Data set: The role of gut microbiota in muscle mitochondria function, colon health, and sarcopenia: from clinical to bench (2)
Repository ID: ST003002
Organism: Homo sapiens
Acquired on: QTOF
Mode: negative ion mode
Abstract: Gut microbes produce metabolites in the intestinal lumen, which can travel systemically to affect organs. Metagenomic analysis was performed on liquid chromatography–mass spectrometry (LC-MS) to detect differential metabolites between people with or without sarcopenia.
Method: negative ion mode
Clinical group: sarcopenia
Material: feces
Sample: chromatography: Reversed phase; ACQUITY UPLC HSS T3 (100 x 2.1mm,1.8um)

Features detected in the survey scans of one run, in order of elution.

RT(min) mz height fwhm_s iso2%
5.32 530.259 4.7e2 3 -
5.32 395.196 4.3e2 2 -
5.32 403.183 4.2e2 3 -
5.32 200.054 4.1e2 2 -
5.32 404.190 2.5e2 3 -
5.33 319.165 1.3e3 18 -
5.33 450.270 1.1e3 4 -
5.33 401.184 9.7e2 3 -
5.33 333.181 9.3e2 3 -
5.33 421.258 8.7e2 3 -
5.33 349.176 8.5e2 16 -
5.33 423.250 7.3e2 3 -
5.33 428.203 4.8e2 3 -
5.33 477.248 4.8e2 2 -
5.33 385.222 4.6e2 33 -
5.33 457.235 3.8e2 2 -
5.33 113.989 3.4e2 12 -
5.33 359.206 3.4e2 14 -
5.34 387.200 5.6e2 3 -
5.34 484.253 4.8e2 2 -
5.34 492.295 4.0e2 8 -
5.34 243.160 3.8e2 38 -
5.35 321.110 1.3e3 2 -
5.35 309.902 8.3e2 3 -
5.35 207.019 7.2e2 3 -
5.35 397.096 6.1e2 2 -
5.35 269.010 5.3e2 3 -
5.35 271.155 4.4e2 4 -
5.35 625.322 4.1e2 3 -
5.35 105.071 3.7e2 2 -
5.35 283.005 3.6e2 2 -
5.35 291.936 3.3e2 2 -
5.35 657.345 1.0e3 3 -
5.35 310.024 8.4e2 3 -
5.35 673.341 7.2e2 15 -
5.35 311.899 6.7e2 4 -
5.35 607.312 6.5e2 4 -
5.35 709.326 4.4e2 4 -
5.35 645.308 3.3e2 2 -
5.35 138.019 3.2e2 11 -
